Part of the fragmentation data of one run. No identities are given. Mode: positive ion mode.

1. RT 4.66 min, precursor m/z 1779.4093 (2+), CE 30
725.5572 (100), 542.4907 (96), 666.4830 (82), 726.5605 (36), 1428.1235 (31), 667.4854 (30), 543.4944 (29), 86.0965 (28), 1429.1250 (27), 146.9819 (20)

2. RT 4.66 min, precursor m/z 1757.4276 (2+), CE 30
184.0734 (100), 1406.1437 (10), 86.0965 (8), 703.5730 (6), 304.2250 (6), 1407.1360 (5), 125.0005 (2)

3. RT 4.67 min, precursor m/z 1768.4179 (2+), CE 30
184.0733 (100), 542.4926 (24), 725.5555 (19), 666.4825 (17), 86.0968 (16), 1429.0847 (8), 703.5718 (8), 726.5569 (5), 543.4940 (5), 1428.1171 (5)

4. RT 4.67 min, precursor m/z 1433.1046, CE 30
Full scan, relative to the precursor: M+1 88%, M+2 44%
184.0733 (100), 86.0964 (10), 730.5377 (8), 703.5750 (7), 124.9998 (5), 1433.1066 (4)

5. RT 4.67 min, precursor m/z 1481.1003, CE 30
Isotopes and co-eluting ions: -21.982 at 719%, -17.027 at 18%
725.5563 (100), 542.4907 (85), 666.4827 (63), 778.5363 (56), 184.0732 (50), 86.0965 (49), 146.9816 (38), 595.4684 (24), 1481.1152 (19), 719.4562 (14)

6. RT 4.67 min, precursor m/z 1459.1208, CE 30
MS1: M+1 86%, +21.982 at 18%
184.0733 (100), 756.5530 (11), 86.0965 (9), 703.5748 (7), 124.9998 (5), 1459.1227 (5), 939.6189 (2), 104.1070 (2)

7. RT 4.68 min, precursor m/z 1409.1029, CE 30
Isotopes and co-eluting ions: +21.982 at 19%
184.0733 (100), 86.0964 (8), 185.0769 (8), 124.9999 (5), 706.5383 (4), 707.5416 (4), 703.5742 (3), 704.5784 (3)

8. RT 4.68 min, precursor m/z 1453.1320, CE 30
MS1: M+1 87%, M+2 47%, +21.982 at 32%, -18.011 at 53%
184.0733 (100), 86.0965 (9), 703.5714 (8), 750.5657 (5), 125.0003 (5)

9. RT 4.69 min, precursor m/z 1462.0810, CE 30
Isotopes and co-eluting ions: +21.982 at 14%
184.0733 (100), 706.5373 (10), 756.5533 (10), 86.0964 (9), 1462.0876 (7), 125.0000 (5)

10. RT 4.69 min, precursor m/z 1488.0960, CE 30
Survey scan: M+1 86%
184.0733 (100), 86.0964 (9), 706.5373 (7), 782.5677 (7), 124.9999 (5), 1488.1050 (5)

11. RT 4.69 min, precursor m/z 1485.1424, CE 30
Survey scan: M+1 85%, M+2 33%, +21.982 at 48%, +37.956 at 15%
184.0733 (100), 86.0964 (16), 146.9816 (14), 782.5695 (9), 728.5192 (7), 778.5319 (6), 703.5798 (6), 125.0001 (6), 779.5411 (5), 729.5235 (5)

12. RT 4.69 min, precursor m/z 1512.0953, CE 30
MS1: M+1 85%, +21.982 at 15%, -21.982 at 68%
184.0733 (100), 86.0964 (12), 806.5698 (8), 706.5370 (7), 1512.1034 (6), 124.9999 (6), 756.5520 (5), 146.9816 (3)

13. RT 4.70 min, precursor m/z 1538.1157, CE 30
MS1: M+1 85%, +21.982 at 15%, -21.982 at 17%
184.0733 (100), 86.0964 (12), 782.5701 (8), 756.5550 (7), 124.9998 (6), 1538.1073 (5), 706.5371 (2), 146.9811 (2)

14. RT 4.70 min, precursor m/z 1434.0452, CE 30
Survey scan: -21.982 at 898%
728.5198 (100), 146.9818 (65), 545.4536 (32), 669.4460 (27), 86.0964 (25), 1434.0514 (20), 523.4719 (20), 184.0736 (8), 198.0888 (5), 720.5486 (4)

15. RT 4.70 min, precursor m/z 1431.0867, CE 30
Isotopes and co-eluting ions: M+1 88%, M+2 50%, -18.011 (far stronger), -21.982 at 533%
725.5575 (100), 542.4915 (73), 728.5165 (60), 666.4866 (52), 146.9820 (47), 86.0963 (40), 1431.0983 (30), 669.4418 (16), 304.2246 (11), 523.4689 (10)

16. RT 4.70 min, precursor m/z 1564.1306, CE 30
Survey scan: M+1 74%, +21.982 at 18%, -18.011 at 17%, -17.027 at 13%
184.0733 (100), 86.0965 (10), 782.5696 (9), 124.9998 (5), 1564.1167 (5), 146.9821 (3), 808.5810 (2), 185.0762 (2)

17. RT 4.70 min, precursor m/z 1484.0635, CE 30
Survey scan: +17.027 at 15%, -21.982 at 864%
728.5190 (100), 778.5344 (88), 184.0735 (72), 146.9817 (71), 595.4703 (46), 86.0965 (41), 1484.0829 (31), 669.4475 (21), 545.4522 (19), 719.4579 (18)

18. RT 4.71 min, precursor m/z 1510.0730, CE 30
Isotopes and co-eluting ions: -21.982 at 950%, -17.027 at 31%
184.0736 (100), 728.5188 (97), 804.5494 (86), 146.9818 (80), 86.0964 (52), 621.4792 (31), 669.4432 (31), 1510.0568 (30), 545.4520 (28), 304.2174 (26)

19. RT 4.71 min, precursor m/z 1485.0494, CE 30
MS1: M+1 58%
184.0734 (100), 146.9817 (31), 86.0964 (24), 728.5252 (17), 729.5167 (12), 779.5376 (12), 778.5334 (10), 595.4705 (9), 596.4691 (7), 545.4524 (7)

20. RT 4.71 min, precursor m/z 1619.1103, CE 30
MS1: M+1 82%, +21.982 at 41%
184.0734 (100), 706.5359 (19), 304.2259 (6), 86.0962 (6), 125.0001 (3)

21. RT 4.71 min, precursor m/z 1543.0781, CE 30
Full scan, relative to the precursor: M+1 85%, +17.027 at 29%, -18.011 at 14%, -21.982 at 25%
184.0733 (100), 706.5386 (20), 86.0964 (8), 304.2296 (3), 304.1918 (3), 146.9814 (3), 124.9994 (2)

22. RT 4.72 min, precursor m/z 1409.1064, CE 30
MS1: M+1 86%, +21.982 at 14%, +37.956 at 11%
184.0734 (100), 86.0964 (9), 706.5386 (8), 703.5768 (6), 125.0000 (5), 1409.1046 (3), 104.1073 (2)

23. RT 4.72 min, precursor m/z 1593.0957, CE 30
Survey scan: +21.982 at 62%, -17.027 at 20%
184.0733 (100), 706.5380 (21), 86.0965 (8), 304.2295 (5), 304.1917 (5), 711.3946 (4), 999.9293 (3), 125.0002 (2), 113.0463 (2)

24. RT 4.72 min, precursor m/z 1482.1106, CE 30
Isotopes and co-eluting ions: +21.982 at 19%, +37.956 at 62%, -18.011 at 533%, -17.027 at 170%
184.0733 (100), 706.5394 (16), 86.0964 (10), 776.5792 (9), 1482.1061 (9), 125.0000 (4), 304.1996 (3)

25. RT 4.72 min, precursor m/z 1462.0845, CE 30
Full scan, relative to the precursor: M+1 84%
184.0733 (100), 756.5535 (12), 706.5383 (11), 86.0965 (10), 1462.0861 (8), 124.9999 (5)

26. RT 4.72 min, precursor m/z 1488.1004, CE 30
184.0733 (100), 86.0964 (11), 782.5687 (7), 706.5380 (7), 124.9998 (6), 1488.0962 (4)

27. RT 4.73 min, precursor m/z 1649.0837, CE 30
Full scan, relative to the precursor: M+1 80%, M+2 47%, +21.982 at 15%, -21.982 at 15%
627.5339 (100), 304.2213 (12), 81.0698 (9), 651.5308 (9), 95.0852 (9), 551.4994 (9), 652.5413 (5), 184.0732 (5), 313.2742 (4), 712.9938 (3)

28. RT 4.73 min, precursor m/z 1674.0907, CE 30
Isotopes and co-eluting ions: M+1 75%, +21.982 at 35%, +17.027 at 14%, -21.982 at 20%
577.5195 (100), 651.5347 (73), 652.5369 (66), 95.0855 (29), 81.0699 (25), 83.0854 (16), 97.1009 (16), 304.2198 (16), 85.1010 (15), 109.1008 (15)

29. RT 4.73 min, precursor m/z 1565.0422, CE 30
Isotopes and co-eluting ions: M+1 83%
184.0735 (100), 728.5201 (49), 146.9818 (38), 86.0966 (33), 545.4536 (8), 304.2283 (7), 669.4451 (7), 523.4714 (6), 729.5238 (5), 695.4798 (4)

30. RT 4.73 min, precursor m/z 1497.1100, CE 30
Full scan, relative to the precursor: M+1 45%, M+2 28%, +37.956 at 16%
184.0733 (100), 86.0963 (12), 706.5347 (9), 707.5346 (8), 185.0768 (7), 304.2057 (7), 791.5716 (7), 790.5674 (6)

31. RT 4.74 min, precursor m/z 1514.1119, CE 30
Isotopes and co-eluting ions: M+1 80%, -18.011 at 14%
184.0734 (100), 86.0965 (9), 808.5847 (9), 706.5370 (8), 1514.1166 (7), 124.9998 (5), 304.1962 (2)

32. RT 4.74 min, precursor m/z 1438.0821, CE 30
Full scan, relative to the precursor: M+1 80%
184.0734 (100), 706.5404 (9), 732.5527 (9), 86.0964 (9), 1438.0863 (9), 125.0000 (4)

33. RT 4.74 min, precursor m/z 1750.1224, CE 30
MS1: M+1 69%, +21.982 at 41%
651.5342 (100), 652.5372 (84), 653.5499 (76), 577.5200 (66), 95.0857 (27), 81.0702 (25), 91.0545 (23), 93.0699 (17), 304.2195 (17), 97.1013 (16)

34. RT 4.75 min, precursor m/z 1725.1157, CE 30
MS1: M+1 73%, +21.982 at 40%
627.5351 (100), 652.5379 (19), 81.0700 (16), 651.5339 (16), 95.0856 (14), 577.5205 (14), 578.5218 (12), 653.5414 (11), 628.5355 (9), 91.0544 (9)

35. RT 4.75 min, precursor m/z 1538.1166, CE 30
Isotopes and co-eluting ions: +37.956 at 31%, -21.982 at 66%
184.0734 (100), 86.0965 (13), 832.5847 (7), 706.5363 (7), 304.2103 (6), 125.0001 (6)

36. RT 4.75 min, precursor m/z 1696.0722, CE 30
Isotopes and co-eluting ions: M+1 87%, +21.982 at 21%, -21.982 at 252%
283.0189 (100), 859.5311 (61), 207.9982 (19), 577.5171 (12), 858.5199 (7), 120.9658 (6), 95.0852 (5), 673.5128 (4), 599.4965 (4), 184.0730 (4)

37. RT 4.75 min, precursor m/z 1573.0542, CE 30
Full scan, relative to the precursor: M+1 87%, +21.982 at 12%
551.5031 (100), 95.0856 (11), 304.1986 (9), 71.0857 (9), 184.0736 (8), 85.1012 (5), 651.5303 (5), 109.1015 (4), 652.5348 (3), 81.0698 (3)

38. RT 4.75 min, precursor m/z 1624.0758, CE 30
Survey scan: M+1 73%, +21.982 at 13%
627.5344 (100), 601.5161 (79), 602.5171 (54), 551.5038 (46), 304.1909 (45), 184.0739 (45), 304.2333 (32), 95.0855 (26), 552.5038 (16), 97.1017 (16)

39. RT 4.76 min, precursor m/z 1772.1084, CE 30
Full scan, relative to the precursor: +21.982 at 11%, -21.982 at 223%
283.0190 (100), 935.5571 (22), 304.2202 (21), 936.5617 (16), 207.9978 (8), 860.5186 (7), 859.5138 (7), 712.1486 (6), 1512.0522 (5), 236.4620 (4)

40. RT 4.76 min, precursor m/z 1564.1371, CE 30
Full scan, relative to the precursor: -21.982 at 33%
184.0734 (100), 86.0965 (12), 185.0771 (6), 124.9999 (6), 732.5498 (5), 833.5889 (4), 304.2192 (3), 733.5580 (3), 832.5826 (3)

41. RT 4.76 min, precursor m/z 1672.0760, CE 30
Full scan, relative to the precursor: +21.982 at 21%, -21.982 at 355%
651.5321 (100), 207.9978 (42), 283.0197 (19), 184.0732 (18), 304.2241 (15), 835.5218 (14), 91.0542 (12), 834.5194 (12), 120.9664 (7), 304.1858 (6)

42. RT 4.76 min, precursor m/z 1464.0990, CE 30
184.0733 (100), 732.5536 (21), 86.0964 (8), 1464.0975 (8), 124.9999 (4)

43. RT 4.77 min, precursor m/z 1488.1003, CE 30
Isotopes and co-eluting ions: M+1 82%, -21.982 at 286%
184.0734 (100), 86.0964 (11), 1488.0906 (9), 756.5557 (7), 706.5369 (6), 124.9998 (5), 732.5482 (5), 782.5718 (4), 304.2106 (3)

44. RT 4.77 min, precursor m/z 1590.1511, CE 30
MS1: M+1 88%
184.0734 (100), 86.0965 (11), 858.6013 (10), 732.5531 (9), 1590.1366 (6), 125.0001 (6)

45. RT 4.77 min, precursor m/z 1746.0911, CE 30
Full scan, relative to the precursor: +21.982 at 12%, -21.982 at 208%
283.0190 (100), 909.5414 (23), 910.5500 (21), 860.5348 (21), 207.9976 (19), 859.5310 (18), 649.5136 (11), 120.9661 (8), 184.0736 (7), 284.0224 (7)

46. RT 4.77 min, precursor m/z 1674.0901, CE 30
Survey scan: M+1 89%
651.5323 (100), 652.5383 (74), 577.5164 (50), 304.1984 (31), 95.0853 (26), 601.5164 (24), 93.0701 (13), 653.5497 (13), 81.0697 (13), 91.0542 (12)

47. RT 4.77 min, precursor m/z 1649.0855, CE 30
627.5356 (100), 577.5198 (94), 184.0737 (63), 304.2037 (59), 710.0812 (18), 88.5162 (15), 166.7842 (13), 229.8239 (12), 92.1218 (12), 92.3021 (11)

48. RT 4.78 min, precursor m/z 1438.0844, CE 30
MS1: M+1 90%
184.0735 (100), 86.0964 (10), 706.5367 (8), 732.5537 (8), 1438.0945 (6), 124.9999 (5)

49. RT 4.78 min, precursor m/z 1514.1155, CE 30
184.0733 (100), 86.0964 (10), 782.5688 (10), 732.5541 (9), 124.9998 (5), 1514.1141 (5)

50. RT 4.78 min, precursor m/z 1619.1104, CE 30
184.0734 (100), 732.5535 (17), 86.0964 (8), 124.9998 (4)

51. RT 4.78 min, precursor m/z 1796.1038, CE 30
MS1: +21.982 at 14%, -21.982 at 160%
283.0190 (100), 909.5462 (75), 649.5175 (23), 341.3046 (8), 627.5292 (7), 203.0528 (7), 265.0090 (6), 304.2072 (5), 91.0541 (2), 81.0696 (2)

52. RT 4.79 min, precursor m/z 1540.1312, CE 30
184.0733 (100), 86.0964 (10), 808.5848 (10), 732.5540 (9), 124.9999 (5), 1540.1273 (5)

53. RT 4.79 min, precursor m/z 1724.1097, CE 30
653.5493 (100), 652.5389 (19), 577.5182 (19), 651.5362 (15), 95.0855 (15), 627.5363 (12), 81.0700 (12), 578.5225 (11), 628.5370 (11), 91.0543 (9)

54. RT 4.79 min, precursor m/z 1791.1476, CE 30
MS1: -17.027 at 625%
627.5349 (100), 628.5367 (79), 341.3051 (62), 81.0699 (23), 95.0856 (23), 342.3083 (16), 304.2120 (16), 91.0541 (16), 71.0857 (15), 119.0854 (14)

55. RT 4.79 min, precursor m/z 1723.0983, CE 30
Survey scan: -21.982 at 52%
651.5344 (100), 184.0726 (6), 95.0852 (5), 304.2252 (5), 341.3051 (5), 91.0540 (3), 131.0853 (3), 72.3897 (3), 85.1013 (3), 105.0700 (3)

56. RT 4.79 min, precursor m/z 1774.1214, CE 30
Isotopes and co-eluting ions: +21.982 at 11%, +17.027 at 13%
627.5343 (100), 628.5374 (76), 341.3047 (55), 95.0855 (21), 91.0542 (18), 81.0699 (17), 342.3080 (16), 119.0856 (12), 71.0856 (12), 105.0699 (11)

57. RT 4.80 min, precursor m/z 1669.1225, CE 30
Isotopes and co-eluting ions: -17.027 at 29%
184.0734 (100), 782.5673 (15), 86.0964 (9), 124.9999 (5)

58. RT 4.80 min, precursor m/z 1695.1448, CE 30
184.0734 (100), 808.5856 (10), 809.5913 (9), 86.0964 (8), 185.0773 (7), 125.0000 (5), 304.2123 (4)

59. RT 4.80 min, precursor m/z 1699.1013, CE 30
627.5349 (100), 628.5382 (88), 95.0854 (16), 81.0697 (15), 304.2007 (15), 109.1011 (7), 107.0853 (6), 651.5260 (6), 121.1007 (5), 184.0735 (5)

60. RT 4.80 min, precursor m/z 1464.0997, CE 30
184.0732 (100), 732.5534 (22), 86.0964 (9), 1464.0986 (8), 124.9998 (5)

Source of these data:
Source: Homo sapiens
Acquired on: Thermo Q Exactive HF hybrid Orbitrap
Method: reversed phase C18, positive mode
Material: iPSC-derived cardiomyocytes
Mass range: highmz
Genotype: HADHA mutant
Time: 12 days
Treatment: fatty acid supplementation
Project: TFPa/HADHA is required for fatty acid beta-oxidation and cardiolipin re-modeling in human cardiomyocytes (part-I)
